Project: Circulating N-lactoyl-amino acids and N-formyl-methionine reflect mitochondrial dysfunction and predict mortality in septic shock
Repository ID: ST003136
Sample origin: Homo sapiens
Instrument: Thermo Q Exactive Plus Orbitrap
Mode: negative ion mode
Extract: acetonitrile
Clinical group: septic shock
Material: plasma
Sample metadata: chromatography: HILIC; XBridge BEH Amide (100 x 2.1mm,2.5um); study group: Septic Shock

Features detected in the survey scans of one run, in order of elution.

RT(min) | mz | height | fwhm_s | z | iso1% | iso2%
6.58 | 256.912 | 3.0e4 | 7 | - | - | -
6.60 | 116.929 | 9.8e5 | 22 | - | - | -
6.60 | 194.906 | 8.2e5 | 11 | - | - | -
6.60 | 240.938 | 2.5e5 | 9 | - | - | -
6.60 | 322.941 | 1.6e5 | 9 | - | - | -
6.60 | 117.929 | 1.3e5 | 5 | - | - | -
6.60 | 195.906 | 1.3e5 | 10 | - | - | -
6.60 | 306.910 | 8.3e4 | 9 | - | - | -
6.60 | 388.913 | 7.0e4 | 9 | - | - | -
6.60 | 136.040 | 5.6e4 | 20 | - | - | -
6.60 | 196.903 | 3.3e4 | 9 | - | - | -
6.62 | 172.958 | 9.9e5 | 5 | - | - | -
6.62 | 195.051 | 7.2e5 | 5 | - | - | -
6.62 | 165.040 | 3.4e5 | 7 | - | - | -
6.62 | 193.035 | 2.7e5 | 5 | - | - | -
6.62 | 107.045 | 1.9e5 | 6 | - | - | -
6.62 | 149.045 | 1.5e5 | 6 | - | - | -
6.62 | 345.016 | 1.1e5 | 4 | - | - | -
6.62 | 118.051 | 9.5e4 | 5 | - | - | -
6.62 | 236.953 | 4.1e4 | 15 | - | - | -
6.62 | 192.911 | 3.7e4 | 11 | - | - | -
6.62 | 171.103 | 3.2e4 | 17 | - | - | -
6.62 | 240.871 | 3.2e4 | 7 | - | - | -
6.64 | 296.038 | 3.3e5 | 4 | - | - | -
6.64 | 175.025 | 7.1e4 | 9 | - | - | -
6.64 | 165.019 | 4.6e4 | 17 | - | - | -
6.66 | 335.047 | 7.3e5 | 4 | - | - | -
6.66 | 112.937 | 4.8e5 | 4 | - | - | -
6.68 | 935.194 | 2.6e5 | 6 | - | - | -
6.68 | 86.024 | 2.4e5 | 8 | - | - | -
6.68 | 190.036 | 2.2e5 | 11 | - | - | -
6.68 | 636.084 | 2.0e5 | 6 | - | - | -
6.70 | 233.078 | 1.0e6 | 7 | 1 | 14 | -
6.70 | 215.067 | 9.1e5 | 7 | - | - | -
6.70 | 643.103 | 8.6e5 | 9 | 1 | 25 | -
6.70 | 913.211 | 6.7e5 | 5 | 1 | 33 | -
6.70 | 145.540 | 4.9e5 | 7 | - | - | -
6.70 | 114.056 | 3.4e5 | 5 | - | - | -
6.70 | 625.114 | 3.3e5 | 5 | - | - | -
6.70 | 203.067 | 2.1e5 | 8 | - | - | -
6.70 | 157.062 | 1.5e5 | 8 | - | - | -
6.70 | 100.040 | 1.2e5 | 10 | - | - | -
6.72 | 88.040 | 9.2e5 | 7 | - | - | -
6.72 | 187.072 | 8.9e5 | 7 | - | - | -
6.72 | 505.040 | 8.1e5 | 5 | - | - | -
6.72 | 159.114 | 7.3e5 | 6 | - | - | -
6.72 | 143.082 | 6.7e5 | 6 | - | - | -
6.72 | 342.000 | 6.0e5 | 7 | - | - | -
6.72 | 203.104 | 5.7e5 | 5 | - | - | -
6.72 | 989.103 | 5.1e5 | 5 | 1 | 42 | -
6.72 | 369.060 | 4.9e5 | 7 | - | - | -
6.72 | 292.101 | 4.2e5 | 7 | - | - | -
6.72 | 157.098 | 4.0e5 | 7 | - | - | -
6.72 | 77.298 | 3.8e5 | 6 | - | - | -
6.72 | 73.232 | 3.7e5 | 5 | - | - | -
6.72 | 663.061 | 3.2e5 | 5 | - | - | -
6.72 | 132.030 | 3.1e5 | 13 | - | - | -
6.72 | 311.020 | 2.6e5 | 6 | - | - | -
6.72 | 174.041 | 2.5e5 | 7 | - | - | -
6.72 | 426.997 | 2.2e5 | 7 | - | - | -
6.72 | 73.023 | 2.0e5 | 5 | - | - | -
6.72 | 72.993 | 1.8e5 | 11 | - | - | -
6.72 | 160.025 | 1.7e5 | 8 | - | - | -
6.72 | 201.088 | 1.7e5 | 7 | - | - | -
6.72 | 291.920 | 1.7e5 | 7 | - | - | -
6.72 | 123.545 | 1.6e5 | 7 | - | - | -
6.72 | 101.048 | 1.3e5 | 6 | - | - | -
6.72 | 173.093 | 1.2e5 | 3 | - | - | -
6.72 | 125.987 | 1.2e5 | 6 | - | - | -
6.72 | 973.138 | 1.2e5 | 9 | - | - | -
6.72 | 171.077 | 1.1e5 | 7 | - | - | -
6.72 | 102.020 | 1.1e5 | 10 | - | - | -
6.72 | 126.017 | 9.8e4 | 218 | - | - | -
6.72 | 229.083 | 7.6e4 | 6 | - | - | -
6.72 | 129.067 | 7.2e4 | 10 | - | - | -
6.74 | 721.068 | 9.8e5 | 6 | 1 | 29 | -
6.74 | 347.003 | 6.4e5 | 14 | - | - | -
6.74 | 681.049 | 5.6e5 | 8 | 1 | 37 | -
6.74 | 82.259 | 3.9e5 | 7 | - | - | -
6.74 | 168.006 | 3.9e5 | 7 | - | - | -
6.74 | 697.015 | 3.1e5 | 5 | - | - | -
6.74 | 332.027 | 3.0e5 | 6 | - | - | -
6.74 | 244.001 | 3.0e5 | 7 | - | - | -
6.74 | 169.977 | 2.6e5 | 7 | - | - | -
6.74 | 337.021 | 2.5e5 | 6 | - | - | -
6.74 | 505.542 | 1.9e5 | 6 | - | - | -
6.74 | 284.033 | 1.8e5 | 5 | - | - | -
6.74 | 670.059 | 1.7e5 | 6 | - | - | -
6.74 | 145.098 | 1.7e5 | 7 | - | - | -
6.74 | 209.030 | 1.3e5 | 16 | - | - | -
6.74 | 171.139 | 1.2e5 | 222 | - | - | -
6.74 | 115.051 | 7.5e4 | 20 | - | - | -
6.76 | 164.021 | 3.2e5 | 7 | - | - | -
6.76 | 366.986 | 3.2e5 | 9 | - | - | -
6.76 | 91.030 | 2.4e5 | 6 | - | - | -
6.76 | 348.998 | 2.3e5 | 14 | - | - | -
6.76 | 217.003 | 9.5e4 | 8 | - | - | -
6.76 | 130.051 | 7.8e4 | 15 | - | - | -
6.78 | 205.035 | 5.9e5 | 7 | - | - | -
6.78 | 102.056 | 6.1e4 | 11 | - | - | -
6.80 | 85.030 | 9.1e5 | 5 | - | - | -
6.80 | 101.061 | 8.0e5 | 38 | - | - | -
6.80 | 83.025 | 7.4e5 | 12 | - | - | -
6.80 | 96.970 | 6.6e5 | 6 | - | - | -
6.80 | 85.004 | 4.5e5 | 10 | - | - | -
6.80 | 250.987 | 2.8e5 | 7 | - | - | -
6.80 | 391.021 | 2.0e5 | 469 | - | - | -
6.80 | 703.033 | 1.7e5 | 7 | 1 | 22 | -
6.80 | 521.057 | 1.4e5 | 5 | - | - | -
6.80 | 146.025 | 1.3e5 | 314 | - | - | -
6.80 | 272.071 | 8.6e4 | 8 | - | - | -
6.80 | 144.045 | 4.8e4 | 13 | - | - | -
6.82 | 129.019 | 1.0e6 | 13 | - | - | -
6.82 | 92.035 | 6.4e5 | 20 | - | - | -
6.82 | 147.030 | 4.0e5 | 7 | 1 | 7 | -
6.82 | 293.997 | 2.7e5 | 8 | - | - | -
6.82 | 217.016 | 2.0e5 | 7 | - | - | -
6.82 | 665.085 | 1.7e5 | 16 | - | - | -
6.82 | 157.123 | 1.4e5 | 384 | - | - | -
6.82 | 372.970 | 1.4e5 | 5 | - | - | -
6.82 | 143.021 | 1.2e5 | 25 | - | - | -
6.82 | 158.989 | 7.0e4 | 47 | - | - | -
6.82 | 319.030 | 6.2e4 | 5 | - | - | -
6.82 | 389.061 | 4.7e4 | 6 | - | - | -
6.82 | 116.072 | 4.2e4 | 511 | - | - | -
6.83 | 433.015 | 3.1e5 | 18 | - | - | -
6.83 | 337.040 | 2.2e5 | 8 | - | - | -
6.83 | 154.999 | 1.7e5 | 9 | - | - | -
6.83 | 215.010 | 1.1e5 | 322 | - | - | -
6.83 | 627.138 | 7.7e4 | 9 | - | - | -
6.83 | 141.022 | 7.2e4 | 21 | - | - | -
6.83 | 725.015 | 5.8e4 | 11 | - | - | -
6.83 | 157.994 | 4.0e4 | 7 | - | - | -
6.83 | 100.010 | 3.4e4 | 67 | - | - | -
6.85 | 101.061 | 9.0e5 | 137 | - | - | -
6.85 | 191.106 | 5.9e5 | 5 | - | - | -
6.85 | 91.030 | 2.1e5 | 51 | - | - | -
6.85 | 149.009 | 1.1e5 | 23 | - | - | -
6.85 | 448.989 | 9.2e4 | 18 | - | - | -
6.85 | 687.067 | 7.3e4 | 11 | - | - | -
6.85 | 305.063 | 6.9e4 | 6 | - | - | -
6.85 | 505.092 | 6.1e4 | 8 | - | - | -
6.85 | 141.072 | 5.2e4 | 32 | - | - | -
6.85 | 227.087 | 4.9e4 | 38 | - | - | -
6.85 | 527.074 | 3.5e4 | 13 | - | - | -
6.85 | 103.022 | 3.4e4 | 105 | - | - | -
6.85 | 171.020 | 3.1e4 | 22 | - | - | -
6.87 | 78.959 | 3.0e5 | 8 | - | - | -
6.87 | 213.002 | 2.0e5 | 26 | - | - | -
6.87 | 449.152 | 1.4e5 | 6 | - | - | -
6.87 | 191.051 | 1.2e5 | 12 | - | - | -
6.87 | 190.984 | 9.1e4 | 10 | - | - | -
6.87 | 224.072 | 6.1e4 | 6 | - | - | -
6.87 | 122.033 | 4.7e4 | 386 | - | - | -
6.87 | 473.008 | 4.4e4 | 17 | - | - | -
6.87 | 649.120 | 4.1e4 | 10 | - | - | -
6.89 | 190.935 | 4.2e5 | 12 | - | - | -
6.89 | 221.067 | 9.2e4 | 76 | - | - | -
6.89 | 141.011 | 7.0e4 | 22 | - | - | -
6.89 | 709.050 | 6.0e4 | 10 | - | - | -
6.89 | 368.985 | 4.5e4 | 15 | - | - | -
6.89 | 256.236 | 4.2e4 | 13 | - | - | -
6.89 | 565.022 | 4.0e4 | 10 | - | - | -
6.89 | 336.051 | 3.9e4 | 17 | - | - | -
6.89 | 110.971 | 3.4e4 | 10 | - | - | -
6.91 | 98.025 | 3.0e5 | 5 | - | - | -
6.91 | 357.029 | 2.1e5 | 29 | 1 | 16 | -
6.91 | 515.018 | 9.4e4 | 18 | - | - | -
6.91 | 190.988 | 8.4e4 | 10 | - | - | -
6.91 | 373.003 | 6.9e4 | 21 | - | - | -
6.91 | 112.052 | 6.8e4 | 98 | - | - | -
6.91 | 141.012 | 5.7e4 | 49 | - | - | -
6.91 | 351.021 | 5.6e4 | 26 | - | - | -
6.91 | 331.000 | 5.2e4 | 21 | - | - | -
6.91 | 411.043 | 5.0e4 | 20 | - | - | -
6.91 | 255.060 | 4.4e4 | 17 | - | - | -
6.91 | 261.073 | 3.9e4 | 12 | - | - | -
6.91 | 273.023 | 3.6e4 | 25 | - | - | -
6.91 | 74.033 | 3.5e4 | 14 | - | - | -
6.91 | 97.030 | 3.4e4 | 79 | - | - | -
6.91 | 470.971 | 3.0e4 | 23 | - | - | -
6.93 | 455.007 | 5.4e4 | 41 | - | - | -
6.93 | 111.013 | 3.6e4 | 10 | - | - | -
6.93 | 555.011 | 3.0e4 | 21 | - | - | -
6.93 | 116.025 | 2.9e4 | 19 | - | - | -
6.95 | 92.035 | 6.0e5 | 474 | - | - | -
6.95 | 191.105 | 2.5e5 | 5 | - | - | -
6.95 | 295.005 | 1.3e5 | 49 | - | - | -
6.95 | 439.032 | 1.1e5 | 26 | - | - | -
6.95 | 597.021 | 3.0e4 | 14 | - | - | -
6.98 | 74.025 | 1.2e5 | 143 | - | - | -
6.98 | 114.980 | 6.1e4 | 256 | - | - | -
6.98 | 296.038 | 5.7e4 | 14 | - | - | -
6.98 | 80.012 | 5.3e4 | 33 | - | - | -
6.98 | 200.945 | 4.9e4 | 69 | - | - | -
6.98 | 316.987 | 3.6e4 | 40 | - | - | -
6.98 | 293.135 | 3.4e4 | 11 | - | - | -
6.98 | 152.047 | 3.4e4 | 50 | - | - | -
6.98 | 295.808 | 3.0e4 | 81 | - | - | -
6.98 | 140.035 | 3.0e4 | 516 | - | - | -
